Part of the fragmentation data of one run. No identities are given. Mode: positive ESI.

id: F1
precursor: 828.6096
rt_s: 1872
mz: [105.0617, 133.0811, 309.2732, 310.2809, 311.2750, 811.5812, 812.5839, 813.5598]
rel: [5, 5, 100, 54, 8, 9, 15, 9]

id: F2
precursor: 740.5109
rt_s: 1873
mz: [103.0363, 283.2802, 309.2772, 313.3072, 350.0608, 357.3295, 369.3631, 397.3920, 411.3413, 442.3186, 469.3294, 473.2829, 551.4824, 575.5064, 707.5911, 723.5170, 737.5866, 738.5599]
rel: [88, 27, 100, 22, 23, 44, 42, 27, 52, 25, 22, 23, 31, 33, 26, 48, 32, 68]

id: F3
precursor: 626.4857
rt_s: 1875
mz: [283.2606, 284.2632, 351.2928, 609.4485, 610.4582, 624.5864]
rel: [100, 17, 4, 13, 5, 8]

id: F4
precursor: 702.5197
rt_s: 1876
mz: [115.0704, 117.0873, 291.2163, 301.2677, 311.1923, 345.2978, 349.2652, 355.2173, 407.3066, 437.3287, 465.3428, 491.3954, 563.5141, 683.5244, 684.5239, 685.5128, 687.4796, 700.5500]
rel: [10, 11, 20, 27, 14, 16, 16, 13, 18, 16, 11, 13, 10, 18, 22, 16, 12, 100]

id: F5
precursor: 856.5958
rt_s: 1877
mz: [95.0719, 109.0940, 117.0910, 133.0879, 278.2393, 282.1955, 309.1883, 376.7940, 383.3430, 384.3547, 421.3003, 424.3045, 459.3117, 471.4070, 516.3237, 778.0422, 848.5797, 849.0831]
rel: [72, 38, 100, 59, 37, 36, 67, 32, 35, 46, 45, 46, 35, 39, 39, 46, 69, 50]

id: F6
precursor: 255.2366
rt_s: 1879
mz: [95.0815, 119.0886, 131.0800, 133.0720, 135.0922]
rel: [100, 76, 97, 29, 50]

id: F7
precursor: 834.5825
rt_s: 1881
mz: [133.0827, 265.1613, 309.1860, 339.3160, 353.2135, 355.2809, 355.7897, 377.8206, 383.3486, 397.2445, 516.2933, 529.3041, 755.5209, 756.1550, 826.5810, 827.0631, 828.6091, 834.5767]
rel: [13, 13, 19, 29, 14, 12, 14, 13, 19, 26, 12, 15, 13, 12, 35, 25, 12, 100]

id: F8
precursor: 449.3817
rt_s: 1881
mz: [126.0505, 277.2195, 283.2561, 284.2519, 287.1995, 315.2184, 316.3177, 357.3064, 373.3242, 389.3278, 399.3240, 412.3292, 415.3229, 417.3356, 429.3475, 430.2703, 435.3448, 447.2865]
rel: [8, 9, 66, 21, 9, 14, 9, 8, 9, 18, 100, 9, 17, 52, 12, 13, 84, 23]

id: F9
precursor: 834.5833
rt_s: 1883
mz: [95.0767, 109.0941, 111.1119, 133.0822, 274.1737, 295.6854, 309.1973, 339.3178, 340.3217, 354.7875, 383.3495, 384.3566, 529.3265, 755.5360, 826.0851, 826.5641, 827.0471, 827.5315]
rel: [35, 38, 29, 42, 30, 52, 37, 63, 34, 37, 51, 57, 32, 85, 31, 100, 85, 51]

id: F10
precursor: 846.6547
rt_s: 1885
mz: [93.0615, 261.2140, 265.7487, 283.1544, 289.2518, 325.2391, 347.2667, 367.2752, 405.3453, 425.3167, 484.3932, 550.3500, 813.5152, 815.9982, 830.5906, 831.6704, 833.4932, 846.6482]
rel: [7, 7, 8, 9, 8, 7, 17, 7, 11, 7, 9, 7, 9, 9, 17, 9, 9, 100]

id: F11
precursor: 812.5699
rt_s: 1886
mz: [117.0876, 133.0831, 274.1734, 296.1899, 309.1937, 339.3227, 354.7780, 376.7987, 377.2916, 383.3542, 397.2437, 441.2806, 733.5108, 804.0562, 804.5529, 805.0532, 805.5577, 812.5814]
rel: [17, 35, 15, 22, 12, 38, 12, 17, 12, 35, 13, 12, 13, 25, 63, 32, 12, 100]

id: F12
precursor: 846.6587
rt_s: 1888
mz: [272.2299, 278.6954, 281.2064, 287.2546, 291.2239, 329.0712, 347.2712, 353.2143, 362.0941, 405.3247, 464.3568, 577.4724, 580.4067, 583.4061, 830.6472, 831.5967, 833.5601, 846.6547]
rel: [7, 7, 6, 14, 7, 6, 13, 7, 6, 8, 7, 8, 6, 8, 15, 13, 8, 100]

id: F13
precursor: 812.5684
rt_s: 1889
mz: [89.0511, 109.1002, 117.0838, 133.0853, 295.6942, 309.1845, 339.3189, 353.2088, 354.7874, 376.8027, 383.3463, 485.2865, 733.4942, 804.0527, 804.5488, 805.0535, 805.5407, 812.5770]
rel: [11, 14, 12, 27, 15, 13, 21, 11, 12, 18, 28, 10, 12, 20, 42, 23, 12, 100]

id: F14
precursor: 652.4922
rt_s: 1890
mz: [309.2773, 310.2807, 635.4661, 636.4681, 652.4965]
rel: [100, 23, 19, 8, 18]

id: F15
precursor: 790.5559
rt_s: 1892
mz: [95.0800, 109.0988, 117.0888, 133.0831, 295.2937, 295.6868, 339.3228, 353.2139, 354.7889, 376.7964, 377.2967, 383.3447, 397.2404, 603.5232, 782.0353, 782.5400, 783.0386, 790.5552]
rel: [8, 7, 7, 15, 6, 8, 14, 6, 9, 8, 7, 10, 6, 14, 30, 22, 16, 100]

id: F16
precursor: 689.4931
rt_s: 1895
mz: [101.0569, 133.0857, 309.1920, 313.3063, 319.7702, 341.7757, 353.2198, 357.3331, 358.3289, 397.2346, 635.4013, 669.5088, 670.5151, 671.5200, 680.9698, 681.4761, 686.5329, 687.5415]
rel: [64, 43, 39, 69, 39, 30, 34, 100, 24, 29, 43, 32, 47, 26, 46, 40, 40, 100]

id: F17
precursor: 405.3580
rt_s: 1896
mz: [91.0533, 120.0447, 133.1478, 258.1949, 262.1807, 277.1800, 281.2517, 283.2702, 284.2608, 289.1980, 299.2608, 348.2850, 368.2927, 371.3298, 374.3522, 382.4286, 387.3076, 403.2565]
rel: [15, 17, 14, 11, 14, 11, 23, 100, 46, 11, 11, 12, 16, 12, 14, 13, 26, 15]

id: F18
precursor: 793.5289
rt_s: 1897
mz: [135.1171, 298.7203, 303.6687, 324.8167, 335.2610, 335.7533, 339.2996, 341.3332, 355.2557, 369.3975, 485.3909, 521.4479, 603.4951, 604.5511, 605.5476, 606.5335, 762.5397, 778.6158]
rel: [10, 10, 11, 11, 10, 10, 17, 26, 10, 15, 10, 10, 10, 59, 100, 47, 10, 13]

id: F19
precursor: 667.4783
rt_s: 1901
mz: [101.0547, 117.0877, 133.0811, 265.1626, 283.2643, 284.2692, 295.6836, 309.1936, 311.2864, 313.3075, 341.3326, 342.2826, 353.2115, 357.3374, 397.2482, 658.9653, 659.4694, 667.4808]
rel: [17, 19, 19, 16, 100, 19, 18, 33, 78, 54, 14, 14, 22, 32, 18, 18, 22, 27]

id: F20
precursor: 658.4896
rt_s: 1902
mz: [115.0743, 117.0894, 291.2113, 292.2217, 335.2558, 349.2558, 407.3052, 408.3041, 425.3187, 440.3120, 459.2778, 460.2738, 465.3520, 639.4849, 641.4901, 642.4938, 643.4854, 656.5120]
rel: [22, 55, 56, 26, 26, 100, 71, 19, 18, 24, 67, 17, 54, 33, 35, 30, 17, 78]

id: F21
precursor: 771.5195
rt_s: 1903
mz: [117.0919, 262.2539, 265.1620, 295.6882, 297.2873, 309.1957, 339.3265, 383.3473, 420.8155, 572.5255, 590.5479, 752.5999, 760.5157, 761.0314, 768.5429, 769.0374, 769.5438, 771.5287]
rel: [20, 18, 23, 17, 33, 21, 26, 13, 13, 14, 16, 25, 14, 21, 37, 100, 58, 29]

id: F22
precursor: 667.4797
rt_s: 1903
mz: [117.0882, 133.0824, 265.1642, 283.2579, 295.6928, 309.1943, 311.2868, 313.3097, 314.3062, 341.7706, 353.2158, 357.3342, 397.2410, 546.8384, 658.9642, 659.4634, 659.9662, 667.4749]
rel: [37, 97, 39, 40, 30, 47, 33, 100, 29, 46, 41, 83, 41, 38, 67, 58, 29, 80]

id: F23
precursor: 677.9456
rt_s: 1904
mz: [117.0862, 133.0877, 262.1373, 284.1505, 291.2187, 306.1627, 309.1945, 309.2621, 313.3071, 330.2106, 352.2387, 353.2114, 357.3364, 374.2484, 397.2435, 663.4548, 669.4201, 677.9461]
rel: [36, 35, 72, 32, 31, 27, 27, 23, 100, 28, 41, 28, 48, 24, 45, 25, 28, 84]

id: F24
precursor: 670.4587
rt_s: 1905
mz: [117.0858, 133.0842, 265.1659, 309.1896, 311.2856, 313.3087, 314.3107, 341.7768, 353.2148, 357.3359, 358.3372, 658.9562, 659.4624, 659.9675, 667.4799, 667.9784, 668.6094, 670.4653]
rel: [32, 100, 20, 19, 24, 46, 18, 19, 22, 38, 18, 19, 48, 18, 23, 59, 63, 18]

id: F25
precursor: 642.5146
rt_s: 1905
mz: [101.0558, 283.2713, 284.2667, 309.1945, 312.2987, 313.3033, 343.3159, 357.3402, 397.2443, 415.2448, 459.2786, 524.8381, 625.4880, 626.4823, 627.4775, 639.6031, 640.5882, 642.5111]
rel: [41, 12, 12, 22, 12, 39, 12, 15, 11, 44, 14, 10, 77, 24, 11, 34, 38, 100]

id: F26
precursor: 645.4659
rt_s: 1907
mz: [101.0560, 117.0875, 133.0843, 265.1656, 295.6921, 309.1909, 313.3075, 314.3112, 341.7772, 353.2217, 357.3345, 363.7883, 397.2401, 441.2758, 524.8295, 636.9548, 637.4581, 645.4707]
rel: [43, 49, 98, 32, 28, 50, 100, 33, 36, 55, 91, 36, 41, 25, 27, 58, 42, 52]

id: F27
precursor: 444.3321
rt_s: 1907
mz: [97.0945, 105.0615, 107.0854, 125.0925, 126.0960, 143.1064, 267.1984, 285.2045, 444.3308]
rel: [24, 6, 16, 100, 15, 43, 12, 40, 9]

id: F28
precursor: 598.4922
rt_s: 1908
mz: [283.1757, 299.2903, 309.1816, 327.1992, 343.3222, 371.2270, 372.2451, 373.2278, 415.2523, 493.3924, 537.4273, 581.4582, 582.4588, 583.4540, 596.5639, 598.4888]
rel: [6, 21, 6, 9, 14, 49, 8, 4, 6, 6, 8, 100, 36, 12, 6, 61]

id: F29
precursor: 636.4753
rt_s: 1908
mz: [117.0866, 283.2610, 284.2651, 291.2198, 309.2549, 311.2995, 312.2931, 349.2535, 350.2580, 369.3797, 407.2976, 465.3330, 466.3412, 482.3672, 540.3943, 619.5301, 634.4666, 636.4666]
rel: [32, 100, 10, 34, 21, 100, 23, 39, 13, 24, 46, 23, 13, 12, 9, 20, 20, 18]

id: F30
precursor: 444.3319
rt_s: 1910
mz: [97.0940, 107.0826, 125.0920, 126.0959, 143.1044, 267.1885, 285.2027, 286.2172, 303.2095, 427.2960, 428.3257, 444.3353]
rel: [22, 20, 100, 7, 29, 8, 42, 8, 4, 8, 7, 18]

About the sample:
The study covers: Salinispora, Pseudomonas stutzeri, Pseudomonas plecoglossicida, Bacillus velezensis
MS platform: micrOTOF-Q II
Preparation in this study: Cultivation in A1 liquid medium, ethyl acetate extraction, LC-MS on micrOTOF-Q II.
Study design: Marine bacterial isolates were grown in A1 liquid medium and extracted with ethyl acetate for molecular networking. The runs cover different isolates plus a medium control.
Medium: A1 liquid medium
Material: culture extract
Extract: ethyl acetate
Data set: Dataset Creation from GNPS Molcular Networking - LOTE03
Keywords: Marine, Bacteria
